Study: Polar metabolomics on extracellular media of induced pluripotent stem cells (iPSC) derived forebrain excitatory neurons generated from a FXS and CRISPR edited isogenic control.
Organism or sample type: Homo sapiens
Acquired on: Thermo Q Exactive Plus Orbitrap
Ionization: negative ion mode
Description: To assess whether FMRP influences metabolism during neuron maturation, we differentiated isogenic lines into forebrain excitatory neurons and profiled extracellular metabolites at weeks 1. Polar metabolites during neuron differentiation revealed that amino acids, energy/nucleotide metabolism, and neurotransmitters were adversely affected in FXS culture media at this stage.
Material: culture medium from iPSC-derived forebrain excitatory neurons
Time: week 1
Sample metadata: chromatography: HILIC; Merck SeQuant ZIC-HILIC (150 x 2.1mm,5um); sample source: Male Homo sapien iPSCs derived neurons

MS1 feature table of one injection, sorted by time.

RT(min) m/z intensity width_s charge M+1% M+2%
5.80 269.081 7.8e4 4 - - -
5.80 449.182 5.7e4 6 - - -
5.83 135.030 2.6e5 6 - - -
5.83 134.071 2.5e5 33 - - -
5.83 120.019 2.4e5 24 - - -
5.83 158.071 2.1e5 23 - - -
5.83 79.953 2.0e5 13 - - -
5.83 97.039 2.0e5 34 - - -
5.83 156.056 2.0e5 23 - - -
5.83 133.059 1.8e5 34 - - -
5.83 223.073 1.7e5 15 - - -
5.83 164.082 1.7e5 10 - - -
5.83 132.019 1.6e5 8 - - -
5.83 251.071 1.3e5 16 - - -
5.83 253.086 1.3e5 13 - - -
5.83 87.089 1.0e5 10 - - -
5.83 230.068 1.0e5 8 - - -
5.88 503.193 4.3e4 11 - - -
5.90 130.101 2.5e5 9 - - -
5.90 232.084 1.0e5 5 - - -
5.90 135.044 7.9e4 45 - - -
5.90 162.055 5.1e4 11 - - -
5.92 154.057 1.2e5 14 - - -
5.92 79.956 1.1e5 20 - - -
5.92 337.017 7.9e4 11 - - -
5.92 310.097 3.5e4 11 - - -
5.95 150.038 1.5e5 14 - - -
5.95 548.196 1.1e5 11 1 34 -
5.95 159.092 7.0e4 14 - - -
5.95 735.265 5.9e4 7 - - -
5.95 115.058 5.6e4 37 - - -
5.95 277.013 4.0e4 7 - - -
5.95 229.072 3.9e4 4 - - -
5.95 240.143 3.2e4 4 - - -
5.95 530.291 3.0e4 11 - - -
5.97 142.065 1.5e5 16 - - -
5.97 144.066 5.6e4 7 - - -
5.97 192.077 4.8e4 26 - - -
5.97 167.107 4.7e4 7 - - -
5.97 236.079 4.3e4 4 - - -
5.99 100.039 1.7e5 24 - - -
5.99 89.013 1.5e5 55 - - -
5.99 188.093 1.3e5 31 - - -
5.99 603.235 9.7e4 10 - - -
5.99 204.079 9.0e4 16 - - -
5.99 757.254 8.1e4 9 - - -
5.99 119.043 7.3e4 16 - - -
5.99 97.003 6.6e4 6 - - -
5.99 187.081 6.3e4 17 - - -
5.99 135.038 5.6e4 14 - - -
5.99 156.066 5.2e4 11 - - -
5.99 189.089 5.0e4 20 - - -
5.99 134.054 4.9e4 27 - - -
5.99 102.018 3.8e4 6 - - -
5.99 297.244 3.8e4 7 - - -
5.99 228.052 2.9e4 9 - - -
6.02 117.020 2.6e5 19 - - -
6.02 166.061 1.6e5 37 - - -
6.02 140.045 1.1e5 9 - - -
6.02 162.030 1.1e5 13 - - -
6.02 143.035 1.0e5 13 - - -
6.02 98.035 1.0e5 9 - - -
6.02 190.062 8.9e4 17 - - -
6.02 126.019 7.9e4 23 - - -
6.02 115.050 7.5e4 23 - - -
6.02 118.003 7.3e4 37 - - -
6.02 266.116 7.3e4 17 - - -
6.02 108.044 6.8e4 11 - - -
6.02 186.055 6.5e4 6 - - -
6.02 178.073 6.3e4 6 - - -
6.02 513.146 6.1e4 17 - - -
6.02 164.065 6.0e4 19 - - -
6.02 137.071 5.6e4 22 - - -
6.02 419.043 5.4e4 10 - - -
6.02 143.070 5.3e4 6 - - -
6.02 437.171 5.2e4 10 - - -
6.02 151.070 5.1e4 17 - - -
6.02 234.100 5.0e4 6 - - -
6.02 211.097 5.0e4 29 - - -
6.02 197.058 4.9e4 7 - - -
6.02 242.068 4.8e4 6 - - -
6.02 226.084 4.6e4 11 - - -
6.02 185.056 4.6e4 10 - - -
6.02 221.104 3.9e4 10 - - -
6.02 216.052 3.9e4 9 - - -
6.02 269.079 3.7e4 6 - - -
6.02 245.103 2.9e4 9 - - -
6.02 489.035 4.7e4 11 1 27 -
6.02 276.101 3.4e4 11 - - -
6.02 579.209 3.4e4 16 - - -
6.02 237.057 3.0e4 6 - - -
6.02 604.238 2.9e4 7 - - -
6.04 448.180 2.5e5 20 1 20 10
6.04 199.072 1.5e5 17 - - -
6.04 517.227 8.5e4 14 1 26 -
6.04 180.033 6.7e4 24 - - -
6.04 157.076 6.4e4 17 - - -
6.04 383.057 5.8e4 19 - - -
6.04 170.081 4.3e4 30 - - -
6.04 264.100 6.5e4 7 - - -
6.04 278.116 4.7e4 24 - - -
6.04 271.095 4.4e4 11 - - -
6.04 407.172 4.2e4 9 - - -
6.04 250.085 4.1e4 19 - - -
6.04 254.116 4.0e4 6 - - -
6.04 279.100 3.5e4 4 - - -
6.04 265.121 3.0e4 14 - - -
6.06 116.034 1.0e5 22 - - -
6.06 170.046 9.9e4 30 - - -
6.06 73.028 8.6e4 63 - - -
6.06 267.100 8.4e4 6 - - -
6.06 120.995 6.2e4 9 - - -
6.06 367.062 5.5e4 10 - - -
6.06 229.072 5.0e4 20 - - -
6.06 231.088 5.0e4 10 - - -
6.06 341.120 4.6e4 12 - - -
6.06 294.111 4.5e4 7 - - -
6.06 239.069 4.0e4 10 - - -
6.06 259.095 3.9e4 6 - - -
6.06 295.050 3.9e4 9 - - -
6.06 242.115 3.9e4 6 - - -
6.06 243.088 3.6e4 26 - - -
6.06 252.089 3.3e4 4 - - -
6.06 270.100 3.2e4 4 - - -
6.06 280.095 3.0e4 9 - - -
6.06 256.095 2.9e4 10 - - -
6.06 306.111 2.8e4 11 - - -
6.07 689.236 7.2e4 9 1 39 -
6.07 253.121 4.1e4 19 - - -
6.07 655.227 4.0e4 9 1 28 -
6.07 261.088 3.5e4 17 - - -
6.07 324.065 3.4e4 11 - - -
6.07 674.252 3.1e4 10 1 39 -
6.09 414.171 9.1e4 12 1 27 -
6.09 172.051 8.4e4 14 - - -
6.09 375.135 7.6e4 13 - - -
6.09 189.041 5.5e4 39 - - -
6.09 122.054 5.5e4 19 - - -
6.09 365.136 4.4e4 14 - - -
6.09 236.094 4.4e4 10 - - -
6.09 148.070 3.9e4 9 - - -
6.09 248.079 3.8e4 10 - - -
6.09 257.079 3.6e4 12 - - -
6.09 429.155 2.4e5 10 1 25 -
6.09 416.098 6.2e4 16 - - -
6.09 377.048 5.0e4 10 - - -
6.11 158.060 1.7e5 27 - - -
6.11 323.073 9.0e4 11 - - -
6.11 147.044 5.2e4 20 - - -
6.11 106.036 4.5e4 13 - - -
6.11 72.008 4.4e4 13 - - -
6.11 485.146 3.7e4 16 1 29 -
6.14 144.045 2.4e5 37 - - -
6.14 158.081 2.3e5 19 - - -
6.14 124.990 5.8e4 13 - - -
6.14 288.060 5.8e4 9 - - -
6.14 451.137 4.8e4 12 - - -
6.14 130.050 4.0e4 13 - - -
6.14 96.968 3.8e4 9 - - -
6.14 131.060 3.6e4 7 - - -
6.14 538.206 2.9e4 10 - - -
6.16 174.055 6.1e4 33 - - -
6.16 141.030 3.6e4 17 - - -
6.16 155.045 3.2e4 6 - - -
6.16 153.066 3.1e4 7 - - -
6.16 72.992 2.9e4 7 - - -
6.18 265.057 8.8e4 14 1 11 -
6.18 182.056 6.9e4 23 - - -
6.18 84.027 4.5e4 12 - - -
6.18 215.023 3.7e4 12 - - -
6.18 234.135 3.6e4 15 - - -
6.18 115.003 3.6e4 6 - - -
6.18 392.126 3.5e4 14 - - -
6.19 331.029 4.1e4 16 1 11 -
6.21 130.081 9.3e4 13 - - -
6.21 92.032 5.1e4 13 - - -
6.21 144.066 3.8e4 7 - - -
6.21 216.052 3.3e4 7 - - -
6.23 299.066 5.6e4 26 - - -
6.23 163.112 5.5e4 43 - - -
6.23 242.078 3.1e4 14 - - -
6.26 117.020 1.5e5 7 - - -
6.26 305.032 1.2e5 26 1 8 -
6.26 119.043 6.5e4 29 - - -
6.26 141.066 5.2e4 14 - - -
6.26 149.082 4.3e4 12 - - -
6.26 236.094 4.1e4 4 - - -
6.26 296.127 3.8e4 6 - - -
6.26 188.082 3.8e4 6 - - -
6.26 238.084 3.4e4 4 - - -
6.26 365.038 3.4e4 20 - - -
6.26 152.082 2.9e4 6 - - -
6.28 149.035 6.7e4 36 - - -
6.28 96.044 5.6e4 27 - - -
6.28 160.070 5.1e4 14 - - -
6.28 143.070 4.5e4 27 - - -
6.28 99.008 4.3e4 19 - - -
6.28 197.058 4.3e4 7 - - -
6.28 217.084 3.8e4 7 - - -
6.28 163.039 3.3e4 9 - - -
